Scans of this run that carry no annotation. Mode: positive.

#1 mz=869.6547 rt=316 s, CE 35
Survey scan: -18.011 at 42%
95.0857 100
538.3826 85
109.1014 75
562.3879 63
313.2738 60
537.3794 57
540.3959 55
393.1433 55
121.1014 53
301.7651 47
107.0859 45
213.2399 42
133.1012 42
150.9682 41
344.0304 41
151.1127 40
182.0551 39
153.9909 38
93.0702 36
97.1011 33

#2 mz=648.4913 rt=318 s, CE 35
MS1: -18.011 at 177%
560.4014 100
648.4897 67
559.3992 26
630.4814 19
491.1874 13
177.0790 11
368.2080 11
344.4274 10
117.0386 10
180.8284 10
274.7795 10
139.9565 9
173.7938 9

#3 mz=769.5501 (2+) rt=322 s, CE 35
133.0861 100
173.4617 59
177.1125 56
479.3377 50
717.5668 37
227.1280 33
547.4725 33
147.3544 25
455.3387 22
221.1391 21
385.3695 21
483.3688 18
769.5458 17
1212.8826 16
564.4727 14
147.3636 14
478.3255 14
574.4904 13
716.5559 13
341.3428 12
309.1926 12
147.3456 11

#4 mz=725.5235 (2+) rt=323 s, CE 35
133.0861 100
173.4642 65
177.1126 59
147.3565 52
173.4551 35
221.1387 27
147.3662 22
621.6818 20
1427.9788 19
147.3459 19
1177.8317 17
303.3323 17
283.1757 16
397.2462 16
926.2800 16
308.0094 16
1140.9528 15
691.4484 15
904.6735 14
378.7393 14
191.2508 14
147.3279 14

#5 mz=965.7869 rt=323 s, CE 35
109.1013 100
669.4731 95
877.6154 82
277.2178 77
653.4847 72
683.4500 71
810.8329 66
293.2124 66
278.2211 64
947.6872 63
135.1171 59
121.1013 59
616.5013 56
133.0861 55
588.4681 55
468.2136 54
628.4676 54
590.4915 51
453.4423 48
200.0269 45
162.9962 40
118.0948 36

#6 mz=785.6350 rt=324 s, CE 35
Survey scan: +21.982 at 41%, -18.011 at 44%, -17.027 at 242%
444.2218 100
198.9691 84
650.4218 82
95.0857 64
507.0970 45
109.1013 44
344.0966 43
180.9572 42
121.1015 41
184.0734 40
732.5910 39
473.0548 38
125.0966 35
172.9149 34
107.0857 33
97.1011 32
123.1162 26

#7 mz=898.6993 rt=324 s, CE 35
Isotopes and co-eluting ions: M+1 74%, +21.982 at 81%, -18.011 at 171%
95.0856 100
135.1172 94
884.1442 85
480.4593 85
107.0856 80
290.1658 72
234.2437 71
121.0649 68
120.0422 53
93.0701 46

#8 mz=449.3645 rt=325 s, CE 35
89.0597 100
449.3627 85
133.0863 48
221.2571 34

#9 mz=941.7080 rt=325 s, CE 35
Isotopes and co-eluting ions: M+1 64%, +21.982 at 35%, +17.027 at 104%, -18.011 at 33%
941.7070 100
685.4677 4
687.4824 4
629.4776 3
645.4744 3
572.4558 2
95.0857 2
484.1768 2
418.0321 2
186.9351 2
241.1024 2
168.7906 2
267.2788 2
178.8277 2
158.1069 2
197.2432 2
121.1013 2
150.8453 1

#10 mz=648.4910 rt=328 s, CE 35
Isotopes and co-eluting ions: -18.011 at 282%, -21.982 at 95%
648.4908 100
630.4797 31
560.4026 27
335.2200 19
466.8931 15
607.1982 14
641.6678 13
377.4170 13
514.7928 13
277.2164 12
86.9689 12
171.1133 12
363.4344 11

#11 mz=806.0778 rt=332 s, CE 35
277.2168 100
508.4004 99
133.0862 96
89.0598 93
109.1014 86
170.1179 86
770.6049 85
261.2219 82
184.0729 54
191.1449 52
121.1014 50
197.1484 50
119.0855 46
184.8631 46
151.1124 43
227.0431 42
107.0857 42
135.1172 41
97.1014 41
95.0856 35
105.0703 35
93.0700 34

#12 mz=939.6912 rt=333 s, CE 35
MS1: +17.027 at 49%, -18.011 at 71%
109.1011 100
629.4810 74
687.4852 72
645.4681 67
95.0857 63
244.0939 55
198.8862 49
155.1492 47
164.8989 46
119.0857 43
114.1163 33

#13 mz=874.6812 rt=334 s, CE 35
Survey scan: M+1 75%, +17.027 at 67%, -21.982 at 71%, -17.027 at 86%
109.1013 100
95.0857 88
517.3865 85
837.3792 83
834.3271 78
387.2039 78
678.6967 77
447.5306 76
294.7084 75
336.3896 74
180.2052 70
185.1338 70
168.8060 64
107.0856 53

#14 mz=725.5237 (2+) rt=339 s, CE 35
133.0861 100
173.4580 84
177.1126 54
221.1392 29
341.3430 19
725.5210 19
717.5118 18
1168.8569 14
1004.6268 12
199.1254 12
385.3703 12
309.1909 10
131.0703 9
377.8068 9
1256.9056 9
283.1758 9
353.2189 9
855.5205 8
243.1519 8
175.0968 8
647.4229 8
442.4207 7

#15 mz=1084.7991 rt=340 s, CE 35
554.3944 100
553.3912 96
313.1815 53
314.1841 17
1084.7896 5
513.0478 5
301.8246 4
233.8034 4
611.7869 4
316.8760 4
392.9819 4
171.0414 4
121.1020 3
127.9625 3
110.9359 2

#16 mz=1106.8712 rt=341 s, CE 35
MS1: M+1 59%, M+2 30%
531.4091 100
105.0005 42
345.2106 14
291.1996 8
273.1889 8

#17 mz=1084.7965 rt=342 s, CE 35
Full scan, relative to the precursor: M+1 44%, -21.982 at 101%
553.3911 100
554.3940 96
313.1813 56
314.1845 16
1049.2654 4
655.0667 4
750.1878 3
534.6796 3
869.3107 3
596.7358 3
381.0327 3
886.4865 3
544.0294 3
205.0412 3
139.8827 2

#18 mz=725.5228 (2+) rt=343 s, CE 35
133.0861 100
173.4586 57
177.1126 53
147.3542 25
147.3641 19
341.3427 18
725.5244 16
221.1395 16
199.1260 14
147.3747 13
147.3347 10
147.3436 9
147.3829 9
1216.4478 9
972.2510 9
300.3100 9
288.3839 9
729.1651 9
561.0891 8
508.3147 8
206.4713 8
210.0648 7

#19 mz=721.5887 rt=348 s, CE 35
184.0751 100
86.0972 10
125.0008 5
89.1078 4
721.5898 3
701.6679 2
611.1495 2

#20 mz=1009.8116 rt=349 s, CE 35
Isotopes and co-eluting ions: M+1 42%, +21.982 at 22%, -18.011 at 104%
616.5007 100
277.2165 86
133.0863 84
107.0857 69
119.0855 65
109.1013 60
615.5004 59
859.5740 56
761.8991 55
293.2110 55
699.1138 53
985.6431 53
151.9062 52
600.5109 52
604.5193 51
274.7750 51
602.5215 50
435.0074 49
281.7867 47
379.1394 47
107.0564 32

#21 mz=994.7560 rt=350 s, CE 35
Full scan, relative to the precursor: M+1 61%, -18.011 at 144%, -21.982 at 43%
109.1013 100
293.2116 68
277.2169 67
589.4820 66
615.5004 65
105.0699 60
493.3909 58
145.1012 58
339.2913 56
135.1172 54
119.0857 54
121.1013 52
107.0857 52
643.4587 51
131.0858 50
465.3586 49
275.2012 48
505.3547 48
633.5058 47
151.1121 47
587.4679 45
291.1964 44

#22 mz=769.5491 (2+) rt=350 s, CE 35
173.4613 100
133.0860 45
177.1124 20
769.5547 18
479.3398 9
1004.6272 8
221.1387 8
734.5638 8
564.4699 8
960.5975 7
1203.8789 6
439.3446 6
215.7352 5
178.7384 5
166.1997 5
332.7239 5
227.1278 5
167.5249 5
145.0089 5
153.5069 5
145.8077 4
141.1638 4

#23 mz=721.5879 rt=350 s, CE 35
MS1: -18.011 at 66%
184.0750 100
86.0971 8
125.0009 6
721.5866 3

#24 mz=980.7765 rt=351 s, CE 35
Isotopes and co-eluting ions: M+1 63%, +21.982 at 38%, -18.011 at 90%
109.1013 100
491.3751 75
293.2120 74
277.2173 66
980.7792 66
493.3905 63
631.4944 62
589.4847 61
613.4832 59
615.4990 58
617.5142 54
599.5027 54
107.0856 52
135.1170 52
531.4067 51
119.0857 48
121.1013 45
275.2014 43
105.0701 43
133.1013 42
573.4892 41
147.1171 41

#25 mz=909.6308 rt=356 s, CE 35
95.0857 100
891.7162 94
109.1013 79
133.0862 78
135.1170 77
93.0700 77
563.4706 76
825.8508 75
275.2022 70
573.3384 64
389.6749 61
151.1119 61
277.2158 60
202.9353 60
349.8512 59
385.2629 58
177.1123 54
184.9059 46
156.9969 43
100.0756 34
107.0070 31
97.9923 29

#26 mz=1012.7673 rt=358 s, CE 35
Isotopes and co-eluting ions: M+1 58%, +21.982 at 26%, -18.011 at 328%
109.1012 100
589.4890 83
147.1171 64
125.0957 62
467.3728 54
135.1169 54
144.1203 47
119.0861 47
132.0343 42
146.9091 40
138.1504 40
119.8821 36

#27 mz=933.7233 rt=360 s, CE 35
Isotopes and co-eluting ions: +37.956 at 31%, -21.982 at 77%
293.2115 100
845.6087 81
604.4681 69
880.6755 68
603.4622 61
289.1803 56
642.4471 54
278.9938 53
179.1433 52
244.7283 52
675.6883 48
167.0861 45
301.3165 43
145.1013 40
148.0085 39
151.8069 38
152.1821 36
95.0856 36
99.0053 28

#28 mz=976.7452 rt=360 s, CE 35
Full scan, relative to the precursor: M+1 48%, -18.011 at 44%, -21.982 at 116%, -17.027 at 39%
645.4747 100
293.2118 99
289.1804 98
877.7298 87
888.6264 72
589.4846 65
615.5005 64
277.2173 60
573.4901 59
109.1013 58
261.2218 55
135.1170 54
641.4428 51
339.2906 50
643.4574 47
599.5061 46
121.1014 45
631.4958 45
119.0856 43
275.2008 43
629.4770 42
923.6962 42

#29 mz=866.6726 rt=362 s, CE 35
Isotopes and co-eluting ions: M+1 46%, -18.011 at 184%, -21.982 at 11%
601.5191 100
227.1284 97
109.1013 90
617.5137 90
277.2170 75
95.0857 73
261.2221 69
121.1015 68
553.4119 66
107.0857 59
535.4017 54
133.1012 54
549.3787 53
509.3843 52
521.3461 51
125.0965 49
339.2899 47
396.9703 45
575.5097 44
135.1170 43
470.8430 42
432.5140 41

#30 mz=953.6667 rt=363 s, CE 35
953.6736 100
590.4880 19
865.5794 19
95.0856 19
277.2169 18
109.1012 17
606.4810 16
293.2127 14
574.4927 13
179.1437 13
604.4678 12
589.4838 12
468.3770 10
628.4658 10
278.2206 9
275.2014 9
866.6830 9
119.0857 9
105.0701 8
467.3729 8
294.2141 8
331.2231 7

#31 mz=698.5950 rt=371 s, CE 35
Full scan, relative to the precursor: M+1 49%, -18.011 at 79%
493.3951 100
311.2974 80
339.2924 69
89.1080 65
95.0864 42
227.1298 41
109.1019 40
101.1242 35
507.4094 35
479.0445 34
166.1333 33
269.3260 32
86.0713 31
97.1020 30
179.9620 30

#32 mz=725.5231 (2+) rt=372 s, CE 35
173.4618 100
133.0861 78
177.1124 41
221.1387 20
725.5236 15
341.3428 14
1434.9315 8
610.1011 8
1108.5648 8
1124.8271 8
446.9559 8
340.9954 8
199.1261 8
263.5823 7
155.0990 7
271.7624 7
213.3670 6
155.0517 6
136.4097 6
154.0012 6

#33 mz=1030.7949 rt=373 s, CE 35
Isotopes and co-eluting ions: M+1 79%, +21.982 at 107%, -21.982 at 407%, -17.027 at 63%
1030.7825 100
573.4877 23
748.5385 21
318.7373 19
109.1010 18
540.9904 18
252.1108 18
246.9775 17
254.2253 17
280.8950 16
218.2457 16
131.0854 16
179.0365 16
121.1012 15
141.0328 13
136.8521 13
109.0648 11

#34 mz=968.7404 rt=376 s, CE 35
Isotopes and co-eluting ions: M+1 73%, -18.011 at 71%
968.7262 100
109.1012 8
686.4697 6
275.2018 6
589.4841 6
467.3748 6
573.4899 6
119.0856 6
107.0854 5
277.2170 5
121.1011 5
131.0856 5
313.2743 5
575.5016 4
125.0961 4
161.1325 4
133.1013 4
151.1119 4
145.1012 4
591.4967 4
674.5068 4
179.1433 3

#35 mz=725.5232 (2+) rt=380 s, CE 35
133.0861 100
177.1125 50
173.4576 40
542.4922 38
666.4857 35
221.1388 35
341.3425 22
147.3571 20
385.3698 14
1168.8507 12
147.3664 11
397.2426 9
221.6413 9
243.1513 9
146.9816 9
717.5111 9
147.3374 8
1257.9019 8
1125.8345 8
309.1914 8
1363.4579 7
1298.5142 7

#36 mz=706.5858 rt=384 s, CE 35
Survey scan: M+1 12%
184.0751 100
185.0786 24
186.0796 19
86.0972 11
125.0010 7
187.0828 3
87.1005 2

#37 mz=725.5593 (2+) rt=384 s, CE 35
725.5589 100
542.4922 74
666.4852 62
146.9818 8
173.4633 4
502.5004 3
133.0859 2
280.2643 2
520.5104 2

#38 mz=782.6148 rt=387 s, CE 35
184.0737 100
86.0965 8
125.0001 7
509.3483 5
591.4999 4
747.5807 3
213.1127 3
279.2326 2
469.3534 2
467.3747 2

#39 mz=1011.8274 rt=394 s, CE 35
602.5249 100
277.2160 90
109.1013 87
590.4872 82
133.1011 66
784.8121 64
121.1013 60
378.1644 59
674.2120 58
995.7522 58
925.6793 56
935.7015 53
135.1169 52
341.9757 52
236.0912 51
415.3477 50
107.0854 50
111.0919 49
274.7646 46
179.1429 43
110.8821 35

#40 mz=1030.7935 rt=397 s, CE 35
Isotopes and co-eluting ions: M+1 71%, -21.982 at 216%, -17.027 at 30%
1030.7877 100
601.5209 16
277.2171 15
615.4993 14
339.2914 14
599.5047 13
833.3514 12
733.5801 11
111.0918 11
380.4516 10
135.1168 10
715.2717 9
219.2681 9
259.2061 9
672.6443 9
172.8143 9
119.0856 8
124.8624 6
121.1012 6

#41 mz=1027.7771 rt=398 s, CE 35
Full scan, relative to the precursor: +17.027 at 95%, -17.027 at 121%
1027.7794 100
715.5520 9
745.5256 8
111.0919 6
395.2789 5
655.4923 4
1018.3130 3
277.2181 3
570.9775 3
336.4137 2
254.0110 2
265.8578 2
322.8547 2
114.0814 2
108.8848 1
108.9061 1

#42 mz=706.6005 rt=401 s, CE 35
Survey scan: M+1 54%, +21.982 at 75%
184.0750 100
643.5358 54
185.0783 20
125.0007 17
339.2926 11
89.0604 9
86.0972 9
305.3705 9
506.1123 9
303.3766 8
470.8425 8
132.9613 8

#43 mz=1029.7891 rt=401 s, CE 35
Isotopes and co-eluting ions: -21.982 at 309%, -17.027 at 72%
1029.7847 100
747.5314 10
109.1013 8
111.0919 7
235.2160 7
292.1977 7
717.5639 7
107.0857 6
551.7759 6
912.7255 6
328.9454 6
241.7297 6
298.8523 6
113.9156 4
121.1011 4
113.0775 4
107.9770 3

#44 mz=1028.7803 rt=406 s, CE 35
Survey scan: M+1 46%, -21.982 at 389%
1028.7836 100
746.5330 7
615.4998 5
277.2174 5
121.1014 5
716.5564 5
601.5231 5
745.5282 4
343.2292 4
360.9796 4
881.8144 3
627.2150 3
442.8433 3
589.2318 3
493.3964 3
157.1014 3
358.8383 3
135.1170 3
138.0064 3
109.1012 3
339.2903 3
117.0700 2

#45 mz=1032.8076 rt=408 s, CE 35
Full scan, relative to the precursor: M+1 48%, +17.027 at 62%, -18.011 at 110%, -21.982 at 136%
601.5201 100
787.9816 99
109.1013 97
524.9177 92
598.7064 91
131.0854 91
111.0917 82
392.6683 82
252.7352 78
133.0093 69
121.1012 67
133.1021 67
119.0855 59
102.8521 58
121.1484 50
109.0074 45

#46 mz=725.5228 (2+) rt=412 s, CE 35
133.0861 100
173.4562 57
147.3542 34
173.4657 28
177.1125 28
717.0103 20
170.1179 18
147.3647 18
725.5209 17
341.3423 16
147.3461 14
481.3767 14
147.3752 13
297.3146 13
1060.4070 13
1168.8528 13
961.4955 12
586.4163 12
828.5106 11
190.7651 11
353.2196 11
304.5654 11

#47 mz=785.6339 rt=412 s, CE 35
184.0738 100
185.0773 10
125.0001 8
86.0965 6
494.3945 3
95.0857 3
109.1013 2

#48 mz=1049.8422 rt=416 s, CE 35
293.2121 100
1032.2462 70
632.5000 67
730.6859 61
890.2426 59
337.2055 58
334.7894 57
121.1014 56
159.7966 49
197.8347 45
119.9358 41
105.1075 35

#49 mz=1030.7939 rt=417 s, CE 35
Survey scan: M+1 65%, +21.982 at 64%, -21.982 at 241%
1030.7893 100
277.2180 16
615.4970 14
764.1791 12
313.2756 10
109.1014 10
827.6245 10
1024.5044 10
568.2968 10
133.1014 10
445.0928 9
261.2189 9
151.1676 9
243.2112 9
222.1982 9
147.1174 8
111.0918 8
372.8994 8
107.0495 8
227.2028 8
142.9548 7
107.0858 7

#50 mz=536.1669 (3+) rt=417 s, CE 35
299.0624 100
262.2535 73
518.4943 37
503.1090 22
415.0383 20
344.9777 15
167.0558 13
359.0299 12
280.2641 11
519.1400 11
149.0451 10
173.4559 10
536.1665 8
239.0953 7
250.2536 7
500.4840 7
173.4655 6
283.0315 4
264.2690 3
223.0642 3
300.0639 3
225.0435 3

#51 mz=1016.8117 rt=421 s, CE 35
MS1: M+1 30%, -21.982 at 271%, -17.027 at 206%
277.2167 100
601.5222 79
939.0861 63
121.1017 63
519.7325 62
575.4997 59
131.0862 55
448.8952 53
109.1016 53
617.5172 50
188.9896 43
168.1694 42
293.0309 41
135.1176 40
160.9091 38
105.0701 37
129.0696 35
107.0852 33
115.1135 32
103.0947 28
102.8558 25
103.8917 25

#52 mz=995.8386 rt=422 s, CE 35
602.5242 100
109.1013 83
494.3941 77
618.5179 70
107.0857 70
293.2123 69
532.4088 69
277.2168 65
340.2934 62
601.5201 60
121.1014 59
492.3778 55
493.3913 53
261.2225 52
534.4226 51
135.1173 50
949.7133 49
617.5128 46
105.0700 45
632.4953 42
726.6259 40
149.1330 38

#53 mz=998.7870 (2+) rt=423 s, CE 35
355.0715 100
299.0624 61
359.0298 57
998.7889 55
173.4642 47
285.0103 44
371.1026 42
429.0900 37
173.4547 32
467.3745 27
575.5030 21
360.0308 20
277.2169 19
495.4059 18
493.3904 18
445.1218 17
591.4973 15
225.0435 14
239.0955 14
313.2747 13
617.5155 13
545.3850 13

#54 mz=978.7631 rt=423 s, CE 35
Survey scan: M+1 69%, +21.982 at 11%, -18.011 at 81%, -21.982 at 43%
109.1013 100
291.1960 91
617.5150 90
615.5000 87
493.3915 82
277.2169 80
339.2909 75
293.2121 71
107.0856 69
151.1120 66
121.1014 64
601.5197 62
261.2222 61
647.4890 59
627.4608 56
135.1169 55
275.2007 55
629.4802 54
147.1173 51
613.4837 47
131.0857 43
137.0963 41

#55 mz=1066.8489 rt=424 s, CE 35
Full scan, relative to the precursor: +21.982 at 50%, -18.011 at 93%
533.4220 100
290.7234 94
485.3699 92
346.9398 89
392.0667 88
1054.5802 87
362.8184 80
119.0854 75
163.9205 74
121.1015 74
168.8922 71
202.0927 70
132.9568 62
124.8969 60
128.1169 59
118.9496 59
148.8826 58
141.9191 56
108.0209 48
114.1550 45

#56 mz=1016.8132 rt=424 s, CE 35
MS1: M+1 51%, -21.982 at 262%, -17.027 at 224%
277.2163 100
617.5135 87
601.5197 83
109.1013 77
615.4977 74
275.2018 69
339.2914 67
575.5029 64
917.7231 63
683.4446 62
340.2481 57
131.0857 56
568.8036 55
135.1174 54
366.7002 53
213.0380 50
346.9011 50
366.6593 49
261.2232 48
117.0698 47
138.0825 43
150.0253 41

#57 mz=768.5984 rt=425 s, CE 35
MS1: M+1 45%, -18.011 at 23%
184.0738 100
768.5944 18
86.0965 6
125.0001 5
339.2916 5
95.0856 4
477.3597 4
521.4595 4
547.4736 3
109.1013 3
313.2751 3
591.5005 3
619.5326 3
135.1171 2
455.3751 2
733.5981 2
601.5225 2
277.2170 2

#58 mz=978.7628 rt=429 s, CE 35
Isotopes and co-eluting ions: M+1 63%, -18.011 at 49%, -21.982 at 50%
493.3908 100
109.1013 92
277.2169 81
617.5146 80
893.7261 79
339.2906 78
615.4986 76
121.1013 74
135.1170 69
151.1119 69
293.2118 67
629.4778 66
601.5194 66
119.0857 63
291.1961 62
133.1013 58
107.0856 53
105.0699 52
599.5056 49
275.2014 46
611.4689 44
627.4623 42

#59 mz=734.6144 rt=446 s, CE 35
184.0738 100
86.0966 7
125.0001 6

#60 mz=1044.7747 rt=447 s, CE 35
1044.7743 100
956.6888 95
1026.7693 20
109.1012 18
613.6595 17
567.3101 16
354.9854 15
185.9058 13
192.7899 12
134.8600 12
119.8481 10
111.9929 8

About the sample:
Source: Homo sapiens
Mass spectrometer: Obitrap ID-X Tribrid
Run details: time: 2-10 days (fresh, pre-placement); material: tibial bone; decomposition stage: Fresh; clinical group: deceased body donor; method: reversed-phase C18, positive ESI, lipidomics
Dataset: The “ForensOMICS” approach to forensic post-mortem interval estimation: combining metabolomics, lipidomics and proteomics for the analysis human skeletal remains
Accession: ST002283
